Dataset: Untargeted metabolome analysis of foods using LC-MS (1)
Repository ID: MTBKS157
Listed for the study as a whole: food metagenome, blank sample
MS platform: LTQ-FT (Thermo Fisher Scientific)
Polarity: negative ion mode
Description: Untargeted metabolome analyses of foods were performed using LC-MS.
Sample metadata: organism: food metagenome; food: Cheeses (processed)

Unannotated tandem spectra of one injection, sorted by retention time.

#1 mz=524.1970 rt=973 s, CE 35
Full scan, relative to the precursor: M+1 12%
{506.257, 100} | {391.171, 10} | {489.294, 9} | {488.276, 7} | {409.347, 4}
{507.301, 3} | {378.202, 2} | {392.311, 1}

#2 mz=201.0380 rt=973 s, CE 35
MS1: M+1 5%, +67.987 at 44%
{88.874, 100}

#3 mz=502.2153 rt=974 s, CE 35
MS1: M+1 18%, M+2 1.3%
{485.290, 100} | {484.342, 75} | {468.277, 15} | {467.323, 15} | {370.313, 12}
{369.229, 7} | {466.440, 5} | {412.939, 4} | {435.081, 3} | {449.186, 1}

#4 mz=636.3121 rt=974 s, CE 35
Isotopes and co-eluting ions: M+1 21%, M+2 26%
{600.446, 100} | {617.592, 51} | {590.028, 26} | {618.527, 16} | {572.233, 14}
{592.501, 9} | {523.905, 8} | {507.389, 7} | {465.997, 6} | {568.709, 5}

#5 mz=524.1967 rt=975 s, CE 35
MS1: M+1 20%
{506.267, 100} | {391.258, 10} | {489.351, 10} | {488.207, 6} | {409.310, 5}
{392.174, 4} | {507.192, 3} | {378.169, 2}

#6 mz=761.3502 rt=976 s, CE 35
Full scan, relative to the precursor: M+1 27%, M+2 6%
{743.383, 100} | {726.354, 33} | {597.339, 26} | {614.323, 9} | {632.290, 9}
{725.345, 7} | {744.373, 7} | {663.268, 4} | {646.426, 3} | {354.406, 2}

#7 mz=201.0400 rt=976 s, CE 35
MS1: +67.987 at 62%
{182.939, 100} | {171.215, 59} | {156.977, 38} | {186.131, 20} | {143.169, 16}

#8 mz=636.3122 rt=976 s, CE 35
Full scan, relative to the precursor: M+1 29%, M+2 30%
{600.352, 100} | {617.380, 18} | {618.538, 17} | {507.202, 15} | {589.828, 13}
{524.090, 8} | {463.314, 7} | {547.185, 6} | {567.884, 5} | {265.145, 5}

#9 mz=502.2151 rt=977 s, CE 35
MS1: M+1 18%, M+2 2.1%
{485.278, 100} | {484.259, 25} | {370.367, 10} | {467.348, 9} | {468.283, 8}
{369.354, 5} | {450.110, 4} | {457.087, 2} | {413.167, 2} | {434.976, 2}

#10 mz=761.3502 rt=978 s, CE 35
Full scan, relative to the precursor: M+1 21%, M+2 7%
{743.398, 100} | {726.440, 40} | {597.379, 29} | {614.381, 10} | {632.325, 8}
{744.524, 8} | {725.342, 7} | {646.286, 3} | {517.403, 2} | {641.464, 2}

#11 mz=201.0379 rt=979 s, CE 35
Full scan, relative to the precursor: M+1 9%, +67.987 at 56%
{88.940, 100}

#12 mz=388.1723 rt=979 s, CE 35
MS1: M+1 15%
{259.180, 100} | {370.278, 58} | {241.129, 53} | {127.952, 30} | {146.018, 9}
{330.085, 4} | {320.096, 3} | {130.165, 3} | {358.147, 2} | {352.146, 2}

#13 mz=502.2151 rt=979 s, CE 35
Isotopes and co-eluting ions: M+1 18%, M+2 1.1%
{484.264, 100} | {485.339, 96} | {467.286, 12} | {468.274, 11} | {369.215, 9}
{370.309, 9} | {466.298, 5} | {450.303, 3} | {445.183, 2} | {435.013, 2}

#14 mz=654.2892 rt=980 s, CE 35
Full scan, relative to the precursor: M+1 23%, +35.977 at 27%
{636.420, 100} | {619.452, 38} | {618.316, 8} | {281.127, 4} | {539.506, 3}
{505.368, 3} | {586.074, 2} | {556.301, 2} | {377.189, 1} | {525.711, 1}

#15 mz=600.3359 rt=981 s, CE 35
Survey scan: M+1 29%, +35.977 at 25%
{241.137, 100} | {340.201, 51} | {583.547, 51} | {243.248, 44} | {582.506, 28}
{502.442, 13} | {564.160, 13} | {453.405, 11} | {581.662, 11} | {197.123, 10}

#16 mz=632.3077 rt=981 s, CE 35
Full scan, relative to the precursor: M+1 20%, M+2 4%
{597.439, 100} | {614.340, 83} | {448.398, 4} | {586.135, 4} | {290.234, 3}
{615.351, 2} | {595.971, 1} | {572.222, 1} | {588.413, 1} | {465.305, 1}

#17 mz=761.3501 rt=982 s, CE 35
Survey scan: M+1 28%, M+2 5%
{743.422, 100} | {726.354, 31} | {597.502, 27} | {744.404, 10} | {632.308, 10}
{614.473, 8} | {725.394, 7} | {448.212, 2} | {641.414, 1} | {612.472, 1}

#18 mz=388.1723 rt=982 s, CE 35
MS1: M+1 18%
{259.115, 100} | {241.160, 75} | {370.165, 71} | {128.009, 33} | {146.078, 11}
{344.149, 7} | {197.109, 5} | {320.056, 3} | {351.682, 2} | {326.241, 2}

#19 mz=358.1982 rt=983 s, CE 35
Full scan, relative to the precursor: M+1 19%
{229.167, 100} | {127.914, 37} | {209.116, 27} | {314.310, 16} | {129.951, 11}
{300.171, 7} | {231.919, 7} | {290.874, 5} | {245.939, 4} | {340.320, 4}

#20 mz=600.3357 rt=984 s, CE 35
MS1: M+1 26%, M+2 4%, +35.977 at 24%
{241.116, 100} | {340.203, 52} | {583.406, 46} | {243.225, 35} | {582.695, 24}
{581.953, 17} | {502.258, 15} | {197.235, 12} | {564.041, 8} | {453.536, 7}

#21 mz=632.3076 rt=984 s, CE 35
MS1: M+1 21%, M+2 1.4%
{597.438, 100} | {614.341, 94} | {596.206, 4} | {586.269, 4} | {290.182, 3}
{615.290, 3} | {448.236, 2} | {465.451, 1} | {594.230, 1} | {470.429, 1}

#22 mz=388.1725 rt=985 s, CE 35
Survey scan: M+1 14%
{259.193, 100} | {241.134, 81} | {370.229, 69} | {127.928, 33} | {146.052, 7}
{352.201, 4} | {197.127, 3} | {130.057, 2} | {330.390, 2} | {371.115, 2}

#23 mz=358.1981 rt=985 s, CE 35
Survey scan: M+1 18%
{229.138, 100} | {128.001, 43} | {209.101, 38} | {314.321, 26} | {340.221, 8}
{312.094, 8} | {300.057, 7} | {130.049, 6} | {301.121, 4} | {231.979, 4}

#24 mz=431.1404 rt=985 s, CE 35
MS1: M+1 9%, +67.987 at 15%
{363.111, 100} | {161.011, 95} | {341.024, 56} | {319.149, 49} | {178.979, 36}
{373.375, 26} | {372.428, 26} | {394.394, 25} | {315.717, 25} | {313.260, 16}

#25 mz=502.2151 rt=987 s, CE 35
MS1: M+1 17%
{484.243, 100} | {369.258, 12} | {467.257, 11} | {466.257, 7} | {449.168, 3}

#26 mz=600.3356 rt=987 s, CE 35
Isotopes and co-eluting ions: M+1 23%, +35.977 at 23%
{241.149, 100} | {340.293, 70} | {583.367, 66} | {243.215, 40} | {582.465, 39}
{564.165, 13} | {453.274, 12} | {358.274, 11} | {502.287, 9} | {259.088, 8}

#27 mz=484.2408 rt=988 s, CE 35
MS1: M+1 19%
{355.314, 100} | {337.203, 18} | {369.327, 18} | {467.292, 11} | {294.310, 7}
{466.284, 7} | {449.277, 7} | {309.274, 6} | {238.060, 4} | {352.230, 4}

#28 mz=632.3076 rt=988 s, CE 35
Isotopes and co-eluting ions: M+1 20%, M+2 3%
{597.324, 100} | {614.347, 96} | {290.161, 6} | {615.437, 4} | {596.268, 3}
{572.092, 3} | {586.168, 2} | {574.179, 2} | {517.566, 2} | {448.481, 1}

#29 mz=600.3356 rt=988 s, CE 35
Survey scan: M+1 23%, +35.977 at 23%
{241.073, 100} | {583.420, 42} | {340.250, 41} | {582.445, 31} | {243.303, 24}
{584.395, 14} | {242.145, 11} | {197.106, 9} | {453.522, 7} | {533.054, 7}

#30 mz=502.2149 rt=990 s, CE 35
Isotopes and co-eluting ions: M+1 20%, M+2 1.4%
{484.255, 100} | {369.291, 14} | {467.289, 11} | {466.246, 6} | {449.299, 2}

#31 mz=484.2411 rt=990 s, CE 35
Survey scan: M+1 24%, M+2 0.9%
{355.343, 100} | {337.129, 15} | {369.273, 14} | {466.206, 10} | {467.309, 9}
{309.239, 7} | {294.328, 6} | {227.233, 6} | {293.210, 4} | {449.238, 4}

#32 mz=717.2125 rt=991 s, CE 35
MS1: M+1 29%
{619.128, 100} | {490.050, 70} | {698.358, 58} | {343.219, 50} | {292.262, 47}
{379.311, 26} | {699.183, 24} | {619.744, 20} | {455.247, 15} | {361.118, 14}

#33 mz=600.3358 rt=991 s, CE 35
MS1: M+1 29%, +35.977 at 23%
{241.208, 100} | {583.428, 64} | {340.245, 45} | {243.268, 42} | {582.299, 29}
{584.321, 16} | {453.319, 12} | {242.143, 10} | {197.186, 10} | {244.280, 8}

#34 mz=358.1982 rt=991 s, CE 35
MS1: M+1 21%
{229.164, 100} | {127.887, 41} | {209.124, 23} | {314.241, 17} | {129.918, 9}
{300.130, 7} | {246.261, 5} | {301.023, 4} | {232.028, 3} | {339.654, 3}

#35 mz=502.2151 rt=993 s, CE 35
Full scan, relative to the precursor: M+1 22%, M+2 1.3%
{484.283, 100} | {369.298, 12} | {467.353, 10} | {466.277, 6} | {449.394, 2}

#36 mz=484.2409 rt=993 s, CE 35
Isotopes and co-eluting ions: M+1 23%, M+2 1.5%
{355.338, 100} | {369.299, 17} | {337.176, 15} | {466.248, 8} | {294.238, 6}
{467.261, 5} | {238.075, 5} | {227.138, 4} | {309.238, 4} | {440.324, 4}

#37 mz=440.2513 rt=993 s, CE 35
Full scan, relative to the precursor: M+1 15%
{325.267, 100} | {422.399, 92} | {210.094, 35} | {228.062, 31} | {211.164, 18}
{184.196, 10} | {380.361, 7} | {421.776, 6} | {327.319, 5} | {402.231, 4}

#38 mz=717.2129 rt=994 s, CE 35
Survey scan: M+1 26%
{619.340, 100} | {490.173, 100} | {343.167, 77} | {699.424, 66} | {698.400, 62}
{292.182, 56} | {680.678, 24} | {626.311, 15} | {274.102, 13} | {670.942, 13}

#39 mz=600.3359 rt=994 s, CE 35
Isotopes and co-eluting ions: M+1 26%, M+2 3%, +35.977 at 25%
{241.131, 100} | {340.183, 58} | {583.357, 47} | {582.345, 35} | {243.174, 25}
{259.138, 18} | {242.056, 18} | {584.429, 18} | {244.103, 11} | {469.368, 7}

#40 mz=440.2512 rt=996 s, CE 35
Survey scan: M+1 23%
{325.342, 100} | {422.304, 88} | {210.044, 25} | {211.132, 22} | {228.053, 21}
{380.436, 11} | {307.235, 10} | {184.117, 7} | {371.973, 6} | {396.280, 6}

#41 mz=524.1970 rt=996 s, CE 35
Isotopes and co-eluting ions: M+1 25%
{506.223, 100} | {391.265, 11} | {489.190, 9} | {488.173, 8} | {409.360, 4}
{507.260, 4} | {378.170, 2} | {392.252, 2} | {478.013, 2} | {433.894, 1}

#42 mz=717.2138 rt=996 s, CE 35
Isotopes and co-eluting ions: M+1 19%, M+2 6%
{619.237, 100} | {490.124, 70} | {698.414, 50} | {292.186, 39} | {680.368, 28}
{343.194, 22} | {681.212, 20} | {699.424, 16} | {361.081, 15} | {587.312, 15}

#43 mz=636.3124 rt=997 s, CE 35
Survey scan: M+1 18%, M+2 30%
{600.371, 100} | {618.095, 23} | {589.718, 23} | {568.716, 18} | {592.205, 17}
{507.309, 17} | {546.114, 14} | {590.330, 12} | {572.280, 10} | {518.883, 9}

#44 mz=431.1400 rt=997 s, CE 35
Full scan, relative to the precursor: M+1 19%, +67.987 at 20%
{160.974, 100} | {363.063, 92} | {341.068, 84} | {319.108, 58} | {394.909, 47}
{178.976, 28} | {315.126, 27} | {414.313, 25} | {370.822, 22} | {413.028, 21}

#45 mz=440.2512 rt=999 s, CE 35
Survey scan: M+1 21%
{422.355, 100} | {325.219, 96} | {228.050, 42} | {210.046, 29} | {211.192, 18}
{380.278, 16} | {307.321, 7} | {184.080, 6} | {396.444, 6} | {312.952, 4}

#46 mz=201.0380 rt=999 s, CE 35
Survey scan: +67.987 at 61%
{88.930, 100}

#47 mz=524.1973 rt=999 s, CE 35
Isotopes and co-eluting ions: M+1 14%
{506.257, 100} | {391.184, 12} | {489.352, 6} | {409.355, 6} | {488.102, 5}
{507.355, 4} | {392.279, 3} | {378.316, 2} | {455.896, 1}

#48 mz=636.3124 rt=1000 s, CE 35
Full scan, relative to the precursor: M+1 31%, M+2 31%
{600.314, 100} | {592.288, 23} | {507.312, 16} | {546.019, 12} | {538.283, 10}
{572.289, 10} | {601.292, 8} | {524.389, 7} | {619.135, 7} | {618.172, 6}

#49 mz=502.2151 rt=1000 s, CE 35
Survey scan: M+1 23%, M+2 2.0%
{485.374, 100} | {484.329, 58} | {467.265, 13} | {370.176, 12} | {369.306, 9}
{468.335, 8} | {435.072, 8} | {466.307, 5} | {456.949, 3} | {390.727, 2}

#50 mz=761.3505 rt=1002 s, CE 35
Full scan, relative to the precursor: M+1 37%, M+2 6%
{743.341, 100} | {726.321, 39} | {597.424, 23} | {614.430, 11} | {725.261, 6}
{744.456, 6} | {632.384, 6} | {646.410, 3} | {714.981, 2} | {448.216, 2}

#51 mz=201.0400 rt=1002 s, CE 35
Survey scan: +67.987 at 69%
{88.929, 100}

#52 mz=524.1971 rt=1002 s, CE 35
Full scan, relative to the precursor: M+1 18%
{506.244, 100} | {391.215, 11} | {489.313, 11} | {507.310, 6} | {488.233, 6}
{409.368, 5} | {456.024, 3} | {392.188, 2} | {471.298, 2} | {378.162, 2}

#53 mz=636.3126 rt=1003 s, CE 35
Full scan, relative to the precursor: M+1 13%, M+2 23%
{600.341, 100} | {618.256, 45} | {590.055, 28} | {507.358, 26} | {463.160, 22}
{546.178, 18} | {601.382, 15} | {524.207, 14} | {258.029, 13} | {619.635, 11}

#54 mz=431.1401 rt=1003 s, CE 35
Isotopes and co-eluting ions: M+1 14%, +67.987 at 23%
{363.098, 100} | {161.041, 57} | {341.126, 53} | {318.916, 49} | {394.852, 43}
{179.008, 28} | {263.093, 23} | {413.002, 21} | {384.827, 17} | {373.232, 17}

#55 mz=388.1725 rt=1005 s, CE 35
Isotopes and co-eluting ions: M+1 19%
{259.102, 100} | {370.213, 63} | {241.193, 53} | {127.992, 24} | {146.019, 9}
{352.253, 5} | {330.192, 4} | {130.041, 3} | {282.124, 2} | {320.038, 2}

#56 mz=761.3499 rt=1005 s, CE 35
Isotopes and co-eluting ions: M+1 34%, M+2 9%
{743.354, 100} | {726.386, 37} | {597.403, 18} | {614.315, 13} | {744.414, 9}
{725.428, 7} | {632.414, 7} | {646.491, 6} | {714.966, 3} | {615.400, 2}

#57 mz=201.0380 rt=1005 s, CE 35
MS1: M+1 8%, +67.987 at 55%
{183.121, 100} | {157.059, 91} | {128.971, 81} | {170.805, 31} | {126.953, 12}

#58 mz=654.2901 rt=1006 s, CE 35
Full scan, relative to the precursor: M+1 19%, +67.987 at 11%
{636.431, 100} | {619.480, 44} | {618.258, 9} | {281.202, 6} | {601.137, 4}
{594.322, 3} | {563.868, 2} | {596.623, 2} | {610.102, 2} | {605.548, 2}

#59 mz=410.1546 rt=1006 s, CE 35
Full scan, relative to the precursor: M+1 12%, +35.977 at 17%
{281.134, 100} | {392.247, 12} | {366.193, 12} | {348.295, 6} | {263.260, 2}
{374.159, 1}

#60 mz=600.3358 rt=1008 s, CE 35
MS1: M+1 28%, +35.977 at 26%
{241.184, 100} | {583.365, 65} | {340.267, 33} | {243.204, 31} | {582.328, 26}
{502.354, 13} | {564.217, 10} | {453.356, 9} | {197.138, 9} | {553.743, 7}

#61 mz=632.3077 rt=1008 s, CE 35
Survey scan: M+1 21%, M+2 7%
{597.330, 100} | {614.330, 98} | {290.157, 5} | {596.173, 5} | {448.347, 4}
{586.248, 4} | {517.328, 3} | {572.085, 2} | {583.000, 2} | {465.406, 2}

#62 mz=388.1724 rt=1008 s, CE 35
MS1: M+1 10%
{259.118, 100} | {241.095, 54} | {370.222, 51} | {127.918, 24} | {341.987, 6}
{146.010, 4} | {197.217, 3} | {320.002, 2} | {330.074, 2} | {370.859, 1}

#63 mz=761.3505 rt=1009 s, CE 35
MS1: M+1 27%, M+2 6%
{743.380, 100} | {726.431, 38} | {597.337, 14} | {725.294, 9} | {614.469, 8}
{744.597, 7} | {615.333, 5} | {710.556, 4} | {541.881, 3} | {663.395, 3}

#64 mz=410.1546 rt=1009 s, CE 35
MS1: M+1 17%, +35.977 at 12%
{281.233, 100} | {392.242, 13} | {366.273, 9} | {348.273, 6} | {364.093, 2}
{374.167, 2} | {263.104, 1}

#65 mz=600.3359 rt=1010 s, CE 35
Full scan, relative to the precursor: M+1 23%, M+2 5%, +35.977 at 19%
{241.104, 100} | {340.349, 49} | {583.506, 44} | {243.211, 35} | {582.253, 29}
{502.229, 13} | {564.142, 10} | {244.256, 8} | {197.252, 8} | {358.292, 7}

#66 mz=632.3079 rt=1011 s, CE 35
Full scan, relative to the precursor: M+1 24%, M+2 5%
{597.364, 100} | {614.330, 88} | {290.100, 9} | {615.388, 6} | {586.100, 4}
{596.156, 4} | {448.263, 3} | {582.922, 1} | {572.343, 1} | {517.487, 1}

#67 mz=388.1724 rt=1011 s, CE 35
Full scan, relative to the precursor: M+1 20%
{259.192, 100} | {370.277, 71} | {241.205, 55} | {127.986, 27} | {145.968, 6}
{342.078, 6} | {352.102, 5} | {326.321, 3} | {341.275, 2} | {329.854, 2}

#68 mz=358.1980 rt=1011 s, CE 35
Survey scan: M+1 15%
{229.243, 100} | {128.006, 45} | {209.094, 33} | {314.218, 21} | {130.068, 10}
{146.008, 7} | {301.145, 5} | {300.101, 4} | {231.917, 3} | {290.990, 2}

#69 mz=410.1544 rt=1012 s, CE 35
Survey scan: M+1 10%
{281.126, 100} | {392.151, 11} | {348.182, 7} | {366.229, 7} | {364.218, 1}
{374.242, 1} | {320.008, 1}

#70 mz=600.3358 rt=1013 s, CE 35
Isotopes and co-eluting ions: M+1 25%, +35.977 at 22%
{241.185, 100} | {243.189, 43} | {583.448, 41} | {340.313, 38} | {582.385, 29}
{453.413, 17} | {564.168, 12} | {197.095, 7} | {358.324, 6} | {502.358, 6}

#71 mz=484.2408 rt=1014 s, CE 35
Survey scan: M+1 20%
{355.244, 100} | {337.321, 18} | {369.198, 11} | {467.384, 6} | {466.382, 6}
{294.272, 6} | {227.211, 5} | {238.173, 5} | {448.074, 4} | {293.343, 4}

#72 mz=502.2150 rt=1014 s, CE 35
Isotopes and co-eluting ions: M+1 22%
{484.325, 100} | {369.232, 11} | {467.317, 10} | {466.304, 6} | {412.288, 1}

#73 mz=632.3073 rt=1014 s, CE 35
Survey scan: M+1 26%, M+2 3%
{614.355, 100} | {597.406, 99} | {290.201, 7} | {586.265, 6} | {596.203, 3}
{615.393, 2} | {483.351, 2} | {572.238, 2} | {465.419, 2} | {517.365, 1}

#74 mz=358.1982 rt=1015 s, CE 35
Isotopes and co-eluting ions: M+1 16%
{229.223, 100} | {127.920, 46} | {209.155, 34} | {314.309, 19} | {301.180, 6}
{232.023, 6} | {340.286, 5} | {130.063, 5} | {300.292, 5} | {246.094, 3}

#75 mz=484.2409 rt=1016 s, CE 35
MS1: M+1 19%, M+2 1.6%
{355.312, 100} | {337.292, 17} | {369.295, 10} | {467.295, 9} | {294.222, 9}
{227.066, 7} | {238.179, 6} | {466.100, 5} | {293.318, 5} | {449.242, 5}

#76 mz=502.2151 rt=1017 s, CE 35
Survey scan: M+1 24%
{484.310, 100} | {369.252, 15} | {467.205, 12} | {466.237, 8} | {449.193, 3}
{455.965, 1} | {485.338, 1} | {370.158, 1} | {464.026, 1} | {373.259, 1}

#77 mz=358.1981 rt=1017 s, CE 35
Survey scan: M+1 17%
{229.126, 100} | {127.993, 36} | {209.040, 32} | {314.341, 17} | {130.058, 7}
{145.969, 5} | {340.137, 4} | {301.096, 3} | {231.887, 3} | {269.794, 2}

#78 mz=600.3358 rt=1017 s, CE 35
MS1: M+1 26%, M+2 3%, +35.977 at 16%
{241.099, 100} | {583.325, 60} | {340.231, 44} | {243.283, 30} | {582.392, 22}
{242.205, 14} | {453.350, 10} | {197.130, 9} | {532.773, 8} | {555.045, 7}

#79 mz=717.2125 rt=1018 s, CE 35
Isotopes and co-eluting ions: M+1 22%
{619.290, 100} | {490.164, 95} | {292.224, 71} | {698.395, 64} | {699.327, 43}
{343.202, 41} | {680.578, 39} | {379.284, 25} | {455.315, 23} | {454.386, 21}

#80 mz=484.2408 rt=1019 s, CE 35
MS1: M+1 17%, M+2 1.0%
{355.263, 100} | {337.291, 20} | {369.306, 9} | {293.348, 7} | {227.116, 5}
{467.275, 5} | {294.296, 4} | {466.335, 4} | {238.195, 4} | {309.352, 3}

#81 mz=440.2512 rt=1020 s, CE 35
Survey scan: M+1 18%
{325.251, 100} | {422.428, 78} | {210.044, 35} | {228.137, 26} | {211.141, 15}
{402.185, 10} | {380.369, 8} | {307.286, 7} | {183.979, 6} | {379.745, 5}

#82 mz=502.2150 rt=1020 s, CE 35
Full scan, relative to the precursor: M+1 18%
{484.249, 100} | {369.290, 10} | {467.281, 9} | {466.354, 7} | {456.193, 2}
{449.305, 1}

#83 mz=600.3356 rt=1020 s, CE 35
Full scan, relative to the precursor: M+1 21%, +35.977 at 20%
{241.085, 100} | {583.367, 52} | {340.230, 47} | {243.241, 30} | {582.358, 26}
{453.326, 14} | {584.335, 11} | {259.012, 10} | {244.300, 10} | {197.110, 8}

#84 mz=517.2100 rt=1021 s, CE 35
{499.302, 100} | {388.306, 20} | {448.969, 7} | {381.184, 6} | {471.094, 6}
{257.057, 5} | {370.283, 5} | {239.146, 4} | {481.197, 4} | {478.956, 4}

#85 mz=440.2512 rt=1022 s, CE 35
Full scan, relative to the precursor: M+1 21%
{325.329, 100} | {422.296, 85} | {228.102, 34} | {210.046, 23} | {211.228, 19}
{402.293, 11} | {380.333, 8} | {307.120, 6} | {404.294, 6} | {184.030, 5}

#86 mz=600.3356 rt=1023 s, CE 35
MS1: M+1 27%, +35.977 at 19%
{241.126, 100} | {583.365, 50} | {340.163, 45} | {243.240, 31} | {582.320, 29}
{584.420, 14} | {197.113, 13} | {341.303, 12} | {259.115, 10} | {358.241, 9}

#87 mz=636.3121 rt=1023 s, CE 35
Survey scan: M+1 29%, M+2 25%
{600.319, 100} | {590.105, 21} | {618.596, 17} | {463.265, 14} | {507.299, 13}
{551.050, 12} | {508.542, 12} | {454.373, 10} | {592.636, 10} | {617.277, 8}

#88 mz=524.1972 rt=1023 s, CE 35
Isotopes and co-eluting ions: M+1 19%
{506.353, 100} | {391.269, 13} | {489.313, 8} | {488.229, 6} | {378.249, 4}
{409.326, 4} | {392.159, 3} | {434.274, 2} | {455.895, 1} | {464.209, 1}

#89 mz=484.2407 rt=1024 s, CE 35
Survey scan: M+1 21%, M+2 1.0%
{355.255, 100} | {356.348, 52} | {337.225, 15} | {294.314, 10} | {238.093, 8}
{338.281, 6} | {227.208, 5} | {293.254, 5} | {309.185, 5} | {467.396, 5}

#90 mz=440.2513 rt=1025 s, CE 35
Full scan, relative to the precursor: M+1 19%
{325.312, 100} | {422.411, 76} | {228.161, 35} | {210.005, 29} | {211.108, 19}
{307.254, 18} | {402.219, 12} | {380.188, 8} | {184.124, 7} | {300.042, 6}

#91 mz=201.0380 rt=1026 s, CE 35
{88.892, 100}

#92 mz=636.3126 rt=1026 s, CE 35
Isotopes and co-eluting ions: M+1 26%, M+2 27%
{600.307, 100} | {507.218, 36} | {463.473, 26} | {592.308, 16} | {590.002, 13}
{619.738, 10} | {568.275, 10} | {617.294, 9} | {588.352, 9} | {538.228, 8}

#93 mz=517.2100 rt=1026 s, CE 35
{499.271, 100} | {388.217, 15} | {481.286, 8} | {257.102, 6} | {380.935, 6}
{370.394, 5} | {449.000, 4} | {337.032, 2} | {289.229, 2} | {473.063, 2}

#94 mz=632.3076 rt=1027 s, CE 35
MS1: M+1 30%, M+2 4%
{598.332, 100} | {615.378, 97} | {597.296, 34} | {614.315, 31} | {587.069, 10}
{573.345, 5} | {542.942, 4} | {594.990, 3} | {590.827, 3} | {486.071, 3}

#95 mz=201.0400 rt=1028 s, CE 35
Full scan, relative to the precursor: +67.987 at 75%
{128.885, 100} | {156.935, 41} | {132.109, 30} | {127.040, 30} | {183.134, 12}
{87.096, 10} | {116.052, 9} | {154.911, 8} | {171.058, 7} | {173.081, 6}

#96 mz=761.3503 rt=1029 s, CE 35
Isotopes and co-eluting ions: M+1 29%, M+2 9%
{743.411, 100} | {726.411, 35} | {597.401, 14} | {632.377, 14} | {744.305, 8}
{614.432, 7} | {646.548, 4} | {725.224, 4} | {517.475, 3} | {615.229, 2}

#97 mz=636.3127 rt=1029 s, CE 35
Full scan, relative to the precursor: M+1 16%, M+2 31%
{600.543, 100} | {617.828, 42} | {507.535, 29} | {618.491, 27} | {590.269, 26}
{572.329, 21} | {568.139, 20} | {524.273, 14} | {592.391, 14} | {463.306, 12}

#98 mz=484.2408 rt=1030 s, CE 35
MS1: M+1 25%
{355.324, 100} | {356.357, 55} | {395.053, 12} | {337.181, 8} | {294.256, 7}
{441.367, 7} | {338.274, 6} | {468.312, 6} | {373.020, 6} | {369.277, 5}

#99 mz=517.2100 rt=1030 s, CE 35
{499.316, 100} | {388.347, 11} | {448.977, 6} | {470.935, 5} | {370.307, 5}
{256.996, 4} | {381.060, 4} | {241.073, 3} | {481.290, 3} | {480.545, 3}

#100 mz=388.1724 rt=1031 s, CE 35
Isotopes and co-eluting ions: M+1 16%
{259.177, 100} | {370.273, 66} | {241.152, 48} | {128.021, 26} | {146.001, 7}
{320.068, 3} | {197.106, 2} | {344.181, 2} | {352.124, 2} | {317.038, 1}

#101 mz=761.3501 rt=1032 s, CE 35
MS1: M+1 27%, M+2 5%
{743.389, 100} | {726.371, 47} | {597.397, 16} | {632.424, 12} | {614.394, 10}
{725.285, 10} | {744.335, 8} | {692.778, 3} | {646.530, 3} | {670.972, 2}

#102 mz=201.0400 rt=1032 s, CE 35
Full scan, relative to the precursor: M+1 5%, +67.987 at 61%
{88.949, 100} | {156.940, 1}

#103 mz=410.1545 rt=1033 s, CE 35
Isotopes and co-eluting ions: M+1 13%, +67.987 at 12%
{281.120, 100} | {392.207, 15} | {366.185, 9} | {348.258, 8} | {263.079, 2}
{364.055, 2}

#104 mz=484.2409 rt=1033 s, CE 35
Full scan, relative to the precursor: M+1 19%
{355.295, 100} | {356.376, 69} | {337.211, 19} | {372.946, 14} | {338.265, 10}
{294.204, 10} | {395.055, 9} | {370.142, 9} | {438.961, 8} | {450.261, 7}

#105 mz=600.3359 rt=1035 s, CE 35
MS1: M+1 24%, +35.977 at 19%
{241.138, 100} | {583.394, 41} | {340.273, 37} | {243.149, 30} | {582.284, 20}
{197.254, 9} | {358.358, 9} | {259.080, 7} | {563.982, 7} | {453.373, 7}

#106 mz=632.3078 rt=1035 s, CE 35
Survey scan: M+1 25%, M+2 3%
{597.446, 100} | {614.322, 89} | {586.156, 6} | {290.177, 5} | {615.351, 3}
{596.286, 3} | {448.359, 2} | {517.600, 2} | {535.062, 2} | {465.264, 1}

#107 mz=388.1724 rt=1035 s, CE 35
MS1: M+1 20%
{259.202, 100} | {370.294, 64} | {241.217, 63} | {128.007, 26} | {146.033, 5}
{320.165, 4} | {197.022, 3} | {329.994, 3} | {223.048, 2} | {352.259, 2}

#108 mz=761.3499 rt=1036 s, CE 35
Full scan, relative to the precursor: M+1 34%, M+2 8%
{743.444, 100} | {726.404, 36} | {597.318, 25} | {632.322, 12} | {614.380, 8}
{744.505, 6} | {725.328, 5} | {646.684, 4} | {663.143, 2} | {448.216, 2}

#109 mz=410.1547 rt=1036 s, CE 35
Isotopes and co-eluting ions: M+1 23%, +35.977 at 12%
{281.206, 100} | {366.124, 13} | {392.255, 13} | {348.253, 8} | {262.908, 2}
{320.129, 1} | {237.097, 1} | {374.270, 1}

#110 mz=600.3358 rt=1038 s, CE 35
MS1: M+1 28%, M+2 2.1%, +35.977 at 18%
{241.185, 100} | {583.419, 52} | {340.255, 49} | {582.373, 34} | {243.253, 30}
{453.191, 10} | {197.115, 10} | {244.237, 7} | {510.145, 7} | {502.268, 6}

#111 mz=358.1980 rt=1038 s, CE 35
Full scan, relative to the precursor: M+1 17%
{229.134, 100} | {127.951, 41} | {209.142, 37} | {314.275, 23} | {130.045, 7}
{145.955, 6} | {340.190, 6} | {300.082, 5} | {232.049, 1} | {211.264, 1}

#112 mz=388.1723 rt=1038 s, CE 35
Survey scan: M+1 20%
{259.208, 100} | {241.194, 65} | {370.292, 64} | {127.899, 32} | {145.988, 9}
{341.908, 8} | {330.144, 6} | {344.004, 4} | {130.140, 3} | {197.097, 3}

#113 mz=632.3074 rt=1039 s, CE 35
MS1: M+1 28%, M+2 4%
{597.359, 100} | {614.387, 85} | {572.222, 5} | {290.144, 4} | {586.226, 4}
{596.175, 3} | {615.233, 3} | {517.431, 3} | {582.966, 3} | {465.361, 1}

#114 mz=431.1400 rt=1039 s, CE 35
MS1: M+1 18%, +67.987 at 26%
{363.027, 100} | {161.025, 62} | {319.123, 41} | {341.084, 34} | {179.022, 34}
{373.042, 23} | {413.053, 14} | {385.033, 12} | {262.763, 10} | {202.842, 9}

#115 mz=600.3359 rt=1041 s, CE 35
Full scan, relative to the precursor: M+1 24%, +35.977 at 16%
{241.079, 100} | {583.380, 54} | {340.321, 51} | {243.137, 31} | {582.213, 30}
{453.110, 15} | {564.307, 14} | {502.377, 12} | {358.217, 8} | {259.200, 7}

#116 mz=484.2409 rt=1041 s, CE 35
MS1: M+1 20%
{355.352, 100} | {337.253, 17} | {293.153, 6} | {294.251, 5} | {238.177, 4}
{369.300, 4} | {449.358, 4} | {467.361, 4} | {227.199, 3} | {309.056, 3}

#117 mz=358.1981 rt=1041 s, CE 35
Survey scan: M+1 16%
{229.189, 100} | {128.011, 54} | {209.173, 47} | {314.282, 20} | {301.124, 8}
{130.109, 7} | {340.199, 6} | {146.064, 6} | {300.121, 3} | {246.221, 2}

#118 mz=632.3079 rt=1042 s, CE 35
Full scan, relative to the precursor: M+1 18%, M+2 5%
{614.401, 100} | {597.388, 94} | {290.166, 7} | {586.179, 5} | {596.162, 4}
{615.356, 3} | {517.228, 2} | {542.114, 2} | {602.026, 1} | {588.510, 1}
